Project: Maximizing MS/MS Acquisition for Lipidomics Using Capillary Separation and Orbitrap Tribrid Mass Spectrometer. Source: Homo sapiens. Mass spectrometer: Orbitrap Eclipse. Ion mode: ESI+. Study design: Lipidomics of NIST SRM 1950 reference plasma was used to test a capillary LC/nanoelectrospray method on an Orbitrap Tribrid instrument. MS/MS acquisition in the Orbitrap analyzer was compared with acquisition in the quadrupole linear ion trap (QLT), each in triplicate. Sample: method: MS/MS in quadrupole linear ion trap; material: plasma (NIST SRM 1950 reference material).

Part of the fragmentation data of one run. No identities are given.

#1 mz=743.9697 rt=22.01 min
184.9740=15;374.9451=13;411.7450=12;412.7450=12;427.8251=14;428.4540=46;454.8201=21;455.8840=32;469.1210=15;471.0311=26;485.9231=15;497.7330=34;512.8740=51;515.8121=22;538.9241=14;540.0601=100;621.4730=13;621.8850=69

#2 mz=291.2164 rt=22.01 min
57.0340=59;59.0300=22;71.0860=17;80.9430=42;85.0551=23;93.0250=19;94.9820=44;105.0130=25;109.1390=46;121.0580=100;123.0680=66;134.9780=24;150.9950=34;179.1590=17;193.1780=19;196.9761=43;245.1180=27;273.1140=24

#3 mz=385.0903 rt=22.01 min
73.0130=16;91.0900=15;99.0520=19;102.0910=7;123.1430=6;148.9780=22;167.0181=16;221.0560=35;225.0211=100;227.0290=14;239.0901=58;244.1231=6;281.1420=5;295.0410=18;299.0560=25;312.8900=4;356.8110=56;367.3610=6

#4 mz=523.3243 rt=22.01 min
83.9970=2;86.1231=3;104.1251=34;111.1211=2;184.0470=51;184.9971=15;207.9321=2;314.1630=2;365.3120=3;381.2690=3;403.2411=4;445.3700=3;463.3510=31;467.2461=3;487.5030=2;505.3891=11;506.3820=3;523.3220=100

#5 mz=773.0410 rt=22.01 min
83.0170=31;184.0341=94;221.1491=46;225.8701=29;238.9280=68;269.2050=31;295.2180=82;298.9270=33;314.2940=80;423.8640=39;465.8820=33;481.0250=40;489.7751=100;490.7291=36;491.1450=46;535.1140=34;602.8160=31;713.0290=28

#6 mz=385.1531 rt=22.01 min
56.9490=13;73.0020=23;149.1010=31;164.9470=18;167.0330=22;168.9050=22;221.0850=25;223.0860=44;225.0600=69;225.9290=16;227.0280=100;227.9251=13;239.0580=30;241.0130=42;297.2130=20;300.8830=23;331.2321=69;369.3571=15

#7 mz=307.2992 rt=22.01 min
57.0280=70;69.0561=42;70.9811=34;81.0520=60;83.0830=66;95.0940=79;97.0731=50;99.0350=27;109.0880=55;111.1130=91;121.1240=100;123.0710=39;135.0980=46;149.0800=60;163.0661=41;213.0381=36;251.0950=49;289.2340=49

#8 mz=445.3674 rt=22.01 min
57.0131=32;69.0210=33;71.0441=37;81.0680=28;83.0770=35;95.0930=27;109.1151=24;111.0990=30;139.1080=100;149.0811=34;163.1530=23;165.0430=42;185.0941=25;193.1300=30;203.1310=97;204.1131=52;307.2501=39;359.0131=63

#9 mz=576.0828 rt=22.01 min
72.1050=22;73.9771=28;95.1121=3;104.0571=8;115.8360=3;116.1440=100;184.0700=12;334.7340=3;384.6890=2;385.6600=3;427.8160=6;464.2040=15;489.5851=2;490.0530=22;520.3260=6;532.1130=7;533.9510=8;534.3670=2

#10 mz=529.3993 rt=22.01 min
57.0400=5;66.9220=2;86.0111=4;104.0770=79;105.1261=21;127.1090=5;164.0121=2;184.0800=100;185.0800=22;368.9191=3;369.3250=52;418.2490=4;457.2510=3;474.4870=4;512.4390=24;513.3760=3

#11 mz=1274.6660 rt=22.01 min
146.8560=14;166.0870=9;255.1290=15;459.0600=12;484.8580=10;549.4220=10;595.4160=17;619.2720=16;620.3000=9;627.9720=100;777.5100=33;815.9660=10;828.2120=18;837.7210=15;909.6600=31;947.8470=11;952.2990=13;985.3080=17

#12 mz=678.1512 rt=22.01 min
69.0610=4;98.1320=5;154.1071=100;184.0330=8;200.0441=4;357.7961=9;384.7230=6;400.7191=11;401.9170=4;426.7721=6;427.4601=4;427.9040=12;442.7600=7;469.8651=17;484.7670=7;511.9460=15;526.9380=15;553.9921=30

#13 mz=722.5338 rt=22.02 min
66.9910=3;68.9981=4;81.1120=8;83.0160=4;95.0691=7;97.1011=5;109.1250=9;121.1011=4;123.1210=3;135.0980=5;149.1030=4;184.0901=71;185.0520=7;247.1830=5;265.2970=23;339.3560=3;381.3270=100;603.6121=27

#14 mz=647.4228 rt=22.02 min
184.0560=54;479.2280=14;535.3901=74;550.2751=4;591.4440=100

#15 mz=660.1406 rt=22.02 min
70.0180=13;93.0370=20;98.1000=32;114.1050=21;121.0670=44;138.0901=18;154.0700=51;164.1950=32;182.1000=100;184.0520=15;409.7890=30;451.7690=15;466.7971=15;493.8970=37;508.8690=24;522.9310=17;536.0750=38;617.8051=14

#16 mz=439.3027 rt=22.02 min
56.9991=70;67.0230=23;68.9631=15;70.9880=30;81.0480=29;83.0730=26;95.0480=51;109.0570=24;111.0401=17;121.1231=17;123.0560=26;127.0930=28;215.0380=21;327.0450=37;379.2800=100;383.2170=75;403.4050=14;421.3440=27

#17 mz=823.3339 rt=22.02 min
85.0381=5;85.9520=5;128.0211=4;184.0280=100;185.0790=9;256.2130=2;379.1891=6;420.8340=4;469.2260=3;481.3430=2;490.0670=2;493.3681=3;572.2890=3;642.6080=3;766.8180=3;774.2731=4;799.0590=2;807.6171=3

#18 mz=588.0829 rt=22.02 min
84.0480=78;87.9900=4;128.0520=100;142.0611=8;165.1030=4;354.8411=4;355.6760=12;387.7460=7;397.8030=5;412.2591=7;412.7590=4;429.1940=10;429.7170=9;430.1760=5;440.1690=4;471.9931=5;543.9990=17;544.3561=8

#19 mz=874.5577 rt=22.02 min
86.0530=9;87.0760=2;104.0630=42;184.0780=38;278.0040=3;299.2241=2;405.2480=10;464.3290=100;482.3891=5;576.3121=96

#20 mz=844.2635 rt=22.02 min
85.9840=17;184.0830=100;257.9790=10;266.1170=11;298.7381=8;481.2671=9;564.2900=12;571.8901=14;590.0881=20;642.3820=8;661.3860=16;661.6880=10;715.2140=8;744.4950=14;771.4850=9;784.6640=10;785.4100=27;826.2241=13

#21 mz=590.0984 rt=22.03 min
68.0381=15;69.0030=33;74.0150=26;86.0100=95;130.0701=100;132.9860=15;356.8720=12;357.7640=24;372.7191=17;399.6940=15;414.7461=14;441.7550=22;456.8980=14;489.8780=42;490.3631=30;534.2900=15;545.9280=20;573.3221=12

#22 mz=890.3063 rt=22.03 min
87.0850=58;200.9941=55;217.1590=43;224.8390=43;253.1291=49;367.2380=49;482.9380=45;495.0240=65;549.3260=63;598.1930=75;600.4600=46;608.7891=100;630.8931=45;634.4940=49;659.8600=50;665.4850=66;733.5780=62;796.6390=63

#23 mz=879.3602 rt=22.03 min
74.0270=100;86.0630=14;146.9941=8;168.9560=12;184.0991=24;301.1400=8;384.8831=8;479.3320=10;503.3250=10;525.8290=10;593.2530=10;632.6440=8;644.5730=9;647.0450=8;672.3940=16;696.5360=12;800.4830=9;820.6550=10

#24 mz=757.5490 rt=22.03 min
184.0051=100;185.0700=33;186.0980=27;187.1660=3;285.2951=4;307.3080=3;311.2281=3;314.2250=10;315.3250=28;354.7981=3;469.4180=11;500.1090=3;572.6650=15;574.3541=3;586.9821=3;633.7640=4;697.4990=3;698.5881=5

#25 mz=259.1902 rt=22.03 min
54.9810=68;56.9890=99;69.0360=69;98.9791=49;101.0071=75;109.0261=63;111.0470=87;121.0840=53;123.0450=100;128.9890=65;133.1381=56;134.9990=55;173.1660=52;175.1250=82;199.1591=61;203.1210=53;217.1840=67;241.2150=68

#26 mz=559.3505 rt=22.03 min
84.9960=14;95.1080=15;109.0501=31;123.0020=22;134.9351=13;151.1900=17;163.1571=16;219.0530=13;291.1121=17;314.3320=20;403.3881=15;485.3180=15;486.1940=51;486.7370=15;503.2231=23;541.3491=22;541.7510=18;542.3591=100

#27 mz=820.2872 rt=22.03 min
82.9381=4;86.0550=12;97.0581=3;146.8250=4;162.8190=4;166.0130=5;184.0260=100;222.1221=6;292.0280=5;310.3660=8;355.1861=5;368.4420=5;438.6670=4;477.2230=3;619.5220=4;637.3530=4;761.4771=7;802.2000=4

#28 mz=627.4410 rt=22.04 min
123.0881=3;221.1090=3;225.0350=4;226.9260=3;240.1320=3;241.0011=3;375.1070=5;415.2791=3;431.3051=33;449.3650=11;461.3370=57;471.1760=4;487.4070=28;515.3550=9;525.4641=6;527.3671=15;543.4340=8;571.4400=100

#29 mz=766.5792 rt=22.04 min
86.0770=6;184.0800=100;267.1741=3;282.2600=10;320.2180=3;341.3760=3;368.3050=3;387.2780=3;583.5990=4;644.5491=8;645.5830=4;646.4810=9;646.8110=11;704.4710=5;705.6461=8;706.2000=3;706.6210=72;707.3481=4

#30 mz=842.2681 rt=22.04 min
80.9530=6;102.0691=8;184.0850=100;261.9840=8;262.3221=24;262.7280=4;286.2991=5;424.1641=4;571.8951=4;611.9800=4;659.4280=11;684.0320=21;697.4090=4;700.3090=4;754.5220=4;768.1360=6;783.3510=4;792.0851=5

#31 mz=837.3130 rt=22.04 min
80.9900=47;83.0640=19;109.1000=21;119.0670=16;123.0160=24;126.1670=20;154.1000=80;164.1201=18;184.0760=100;265.2541=30;301.9780=20;357.9660=16;415.2540=20;429.1300=19;432.9641=16;510.6811=18;539.5720=17;608.4620=17

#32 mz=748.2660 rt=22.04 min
86.0440=3;97.0470=2;184.0851=100;475.9930=14;519.9940=15;520.4480=4;565.5320=9;689.4410=2;730.4470=3

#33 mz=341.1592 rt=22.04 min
54.8930=14;57.0330=21;71.0230=17;72.9561=96;75.0250=6;83.0800=5;85.0470=10;90.9950=100;95.0950=12;97.0910=6;98.9871=78;109.0910=5;123.1370=6;159.0470=6;187.1040=4;201.1581=5;322.9980=8;325.0700=36

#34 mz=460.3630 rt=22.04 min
56.8920=42;71.0650=34;85.0671=25;149.1040=58;150.9220=20;159.0680=79;159.8940=24;166.9830=37;195.0990=54;225.0871=35;226.9561=20;239.0110=32;241.0921=23;280.0760=16;296.1581=20;301.0920=30;384.3360=100;405.1951=44

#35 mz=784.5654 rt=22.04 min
86.0090=5;184.0051=100;185.0551=14;185.9610=16;187.0420=4

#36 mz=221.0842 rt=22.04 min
56.9440=5;69.0060=3;72.9570=16;74.9930=6;89.1050=3;91.0471=17;93.0890=12;107.1110=3;111.0810=3;121.0990=6;123.1020=4;149.0110=100;163.1180=4;167.0070=3;177.0930=9;181.0450=3;204.9901=3;208.9330=9

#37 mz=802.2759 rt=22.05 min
86.0881=14;95.1021=2;146.9790=31;184.0891=16;465.2511=2;597.5270=25;619.5480=100;743.4951=34

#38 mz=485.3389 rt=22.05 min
59.9740=23;74.0170=4;103.0791=4;109.0980=4;175.9621=4;184.0331=5;223.1501=4;373.1841=7;374.2291=17;396.8810=7;407.1790=4;423.5120=4;426.4180=5;429.2420=9;429.7650=9;430.3231=100;431.0081=5;468.2680=7

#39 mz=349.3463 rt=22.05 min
55.0391=18;56.9910=69;69.0251=29;83.1130=28;85.0270=43;95.1230=52;97.0460=28;106.9100=17;109.1410=25;111.0411=23;123.1150=22;136.9550=24;147.0350=100;148.9810=55;163.0910=21;181.0901=16;228.9160=24;331.2401=35

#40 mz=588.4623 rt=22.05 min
84.0270=9;88.0220=32;123.0930=16;128.0870=9;142.0880=100;164.9821=21;184.1210=8;185.1071=10;233.0880=10;397.3481=12;425.3200=9;429.4290=73;458.2850=23;513.5920=7;514.4100=27;532.2610=9;570.3640=15;570.7130=14

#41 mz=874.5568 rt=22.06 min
86.0451=10;146.9281=13;184.0421=6;262.3040=4;464.3270=5;465.3360=5;466.3240=3;489.3040=3;516.4730=2;577.3760=8;578.3470=5;599.6641=3;671.5590=5;693.5370=100;817.5261=16

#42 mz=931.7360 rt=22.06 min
125.0100=2;184.1510=4;381.4720=2;463.0750=2;469.4120=100;484.1480=3;485.3880=19;630.6301=3;657.8580=2;743.4241=3;757.6430=2;851.2250=3;913.8890=2;931.7300=13

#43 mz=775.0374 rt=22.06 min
184.1010=40;221.1010=16;222.0941=13;355.8260=14;383.6571=21;398.8270=13;425.8921=39;467.8330=40;468.2520=19;471.8120=17;482.8860=16;509.9070=100;513.8330=30;541.9401=60;552.0121=13;577.9471=29;604.9761=45;714.9400=39

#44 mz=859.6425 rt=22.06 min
81.0041=4;86.0160=5;184.0340=41;185.1991=5;186.0170=7;262.2971=12;263.2190=8;301.2880=6;337.1571=2;413.3130=100;441.3000=7;469.3610=15;516.6800=5;517.5810=4;599.4951=11;599.8760=4;799.7190=3;826.9120=2

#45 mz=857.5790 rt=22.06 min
86.1010=9;124.9620=2;184.0701=100;184.9951=31;186.0271=15

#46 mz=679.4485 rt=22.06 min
119.0450=11;133.0780=7;154.1850=6;184.0431=34;437.2890=12;439.0011=9;455.1770=6;493.3831=67;495.3520=12;511.2151=47;539.4091=6;549.2941=100;551.4760=8;567.3500=39;605.3881=69;605.9440=6;623.3661=17;661.4681=62

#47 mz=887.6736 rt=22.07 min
86.0720=2;100.1240=8;146.9630=14;184.0890=3;314.1900=12;315.2030=3;425.2740=4;441.3380=100;441.8510=2;469.3900=18;597.4880=10;619.1100=2;619.4990=53;644.4861=2;743.4940=34;743.9350=3;802.6230=38;870.0500=4

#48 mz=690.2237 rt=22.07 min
85.9581=3;104.1091=3;130.0251=3;184.0461=27;185.1910=3;230.1830=100;244.1870=9;356.7880=2;357.1380=2;506.9610=2;552.9061=2;592.5500=4;672.1620=3;690.2250=16

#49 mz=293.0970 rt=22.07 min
56.9310=7;59.0620=9;66.8960=5;68.9660=5;71.0450=12;81.0260=9;83.0710=8;95.0270=11;101.0350=76;121.0931=6;123.0711=100;135.0550=6;137.1180=7;149.0231=52;195.2030=7;196.9881=20;237.2331=11;275.2420=10

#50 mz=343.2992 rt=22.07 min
56.9680=46;68.9901=17;71.0440=17;72.9900=49;90.9761=35;93.1240=16;95.1131=23;101.0000=21;105.0640=40;111.0931=14;121.1211=17;123.1131=17;144.9901=20;162.9420=100;212.9880=18;229.0150=49;315.3340=77;325.2890=30

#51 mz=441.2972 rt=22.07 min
57.0051=6;71.0010=6;83.0360=7;95.0580=7;97.0820=10;99.0981=100;111.0780=7;123.0570=6;135.1780=9;159.1060=24;171.0810=7;181.1931=13;265.2520=6;315.1891=22;341.2090=10;352.1421=33;381.3340=18;385.1941=13

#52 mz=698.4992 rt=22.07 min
97.0610=2;119.0851=12;135.1250=3;221.0661=3;225.0650=4;239.0290=4;252.2601=15;264.2940=100;267.2921=3;272.2241=4;282.3220=7;299.1430=2;413.2721=5;506.4950=8;518.5700=36;520.5790=9;536.5130=10

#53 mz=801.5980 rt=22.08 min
147.0040=20;184.0551=100;185.0420=12;222.0970=5;341.0171=2;354.2130=3;536.3580=3;537.3231=4;597.5811=13;619.5720=61;743.5601=21

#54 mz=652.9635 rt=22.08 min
393.0650=8;400.8140=15;402.0550=11;427.8840=37;441.8340=12;442.9711=11;469.7711=39;470.1510=11;484.8000=20;511.7230=12;512.0580=19;525.1390=14;526.8610=31;529.9960=19;554.0240=100;581.2131=37;586.0681=15;637.3810=47

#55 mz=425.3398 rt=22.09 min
56.9571=51;66.9890=9;69.0320=14;71.0900=100;81.0530=21;95.0600=9;98.9770=14;109.0440=17;113.0480=6;121.0120=9;127.0410=16;149.0170=7;155.0741=65;203.0570=9;212.8250=7;229.0380=15;369.1510=9;407.2851=10

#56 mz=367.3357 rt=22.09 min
56.9580=23;81.0051=18;95.1190=14;97.1130=12;109.1401=11;121.1111=11;123.1150=11;133.1000=12;145.0600=12;147.1521=14;159.0880=23;161.1590=11;173.1741=11;197.0621=100;213.1911=13;255.0780=23;311.3000=11;349.1801=16

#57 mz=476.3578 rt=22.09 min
73.0311=13;90.9980=8;117.0180=8;148.9790=48;167.0170=48;221.0901=70;223.0410=7;225.1270=77;226.9730=13;238.9960=100;280.9631=14;281.2900=7;295.1050=66;299.0310=94;313.1891=18;355.0870=9;369.1770=78;381.2711=34

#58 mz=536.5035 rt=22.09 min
59.9981=2;121.0850=2;149.0630=4;166.9160=2;184.0800=13;252.2551=22;263.8820=2;264.3250=100;272.2150=5;280.9810=3;282.3160=21;299.0351=16;344.9660=2;358.9730=3;415.0230=5;506.5280=5;518.5230=16

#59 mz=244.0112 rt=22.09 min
54.9470=89;56.9170=4;72.9790=29;83.0841=100;85.0130=7;97.0281=5;112.0570=9;131.9910=4;141.0540=4;142.0531=4;157.9700=6;159.8981=21;162.1361=5;170.0000=5;188.0060=11;198.0200=5;216.1860=10;226.1040=9

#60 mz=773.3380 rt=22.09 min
68.9810=23;83.0880=27;85.0931=11;97.1311=16;184.0520=98;239.1260=14;268.1581=17;269.2631=29;294.2820=14;295.1620=31;299.0060=9;314.2161=15;316.2700=9;490.0290=100;491.0990=74;533.9310=39;535.0110=26;729.4550=9

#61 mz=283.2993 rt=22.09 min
54.9170=13;56.9761=3;68.9960=5;83.0301=4;88.1001=39;97.0451=3;142.1040=100

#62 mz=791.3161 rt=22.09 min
68.9580=20;83.0950=19;85.0450=12;97.0590=25;98.1140=14;184.0820=45;267.3321=22;268.3020=82;269.2151=88;270.2810=16;313.3430=12;490.1650=100;490.8600=35;491.2191=15;533.9570=41;534.8840=22;535.3240=20;773.3190=48

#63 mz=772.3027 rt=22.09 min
69.0130=21;71.0781=12;73.9940=13;83.0191=37;97.0950=23;98.1210=10;184.0750=78;185.0950=12;239.0760=13;268.1170=11;269.3010=36;294.2931=12;295.2880=29;314.3730=15;490.0310=100;490.9670=80;534.0010=42;534.9660=31

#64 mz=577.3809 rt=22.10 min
409.2701=13;465.2910=100;521.3561=58;521.9160=3

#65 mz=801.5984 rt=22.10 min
86.0490=9;146.9590=8;184.0090=100;185.0141=20;186.0090=5;222.0990=6;223.1040=2;537.4580=3;598.3870=2;620.5030=20;744.3251=3;744.6550=3

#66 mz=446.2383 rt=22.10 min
56.9891=25;68.9901=21;71.0910=23;73.0851=30;80.9830=21;83.0940=21;95.0861=21;99.1020=72;139.0771=63;140.0820=24;149.0880=27;165.0730=23;203.0570=36;204.1281=36;205.1520=22;308.2271=30;359.9860=100;428.3661=22

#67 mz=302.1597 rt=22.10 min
55.0461=14;57.0110=7;69.0700=4;71.0920=3;81.0540=4;92.9721=8;95.1250=3;99.0210=100;102.0680=19;104.9931=6;123.1670=6;133.0680=3;140.9400=9;162.0810=3;162.9561=4;202.0821=6;213.0760=20;267.1990=3

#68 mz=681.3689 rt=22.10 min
90.8930=2;119.0741=78;183.9860=4;239.1110=2;314.3140=100;603.4490=2;663.3850=2;664.4210=29

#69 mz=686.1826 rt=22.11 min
73.0470=7;183.9731=10;223.0910=16;225.0000=6;285.0730=11;297.0920=8;299.0760=32;355.0811=100;356.0440=8;356.9180=9;357.2320=7;359.1151=15;360.0720=16;360.9980=19;370.8400=7;429.1100=24;431.1000=20;571.6481=24

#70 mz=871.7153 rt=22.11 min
86.0860=2;184.0090=28;185.0261=3;314.2730=7;315.3501=9;425.2610=20;469.3240=100;470.3941=3

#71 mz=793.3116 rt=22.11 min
68.9441=19;69.9691=3;71.0350=5;81.0601=3;84.0461=3;86.0240=100;86.9700=6;95.0550=3;112.0181=7;130.0220=12;184.0300=37;185.0241=4;521.9680=4;522.3760=3;545.7451=3;546.1160=3;589.9741=3;742.4410=3

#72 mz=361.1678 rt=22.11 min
56.9910=3;129.0560=4;162.9940=3;185.0471=2;197.0551=14;198.9850=3;210.8841=4;212.9370=25;214.9000=14;228.9610=100;231.0190=8;249.0480=3;279.0570=28;281.0500=4;295.0900=20;297.0520=4;305.2500=3;343.1731=3

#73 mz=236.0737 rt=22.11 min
55.9330=9;56.9520=26;57.9041=9;71.0361=2;77.0100=11;95.0110=51;102.0330=5;105.1431=8;107.0140=4;132.9861=4;135.0050=6;140.9400=49;158.9830=2;171.1010=4;176.1121=4;179.1071=8;180.0490=22;219.0410=100

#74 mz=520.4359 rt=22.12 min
74.0510=23;86.0300=4;102.1121=12;104.1151=56;148.9901=3;158.9600=3;165.0331=10;184.0361=100;265.2600=6;266.2630=6;300.0420=3;383.3350=3;429.3390=31;502.3720=12
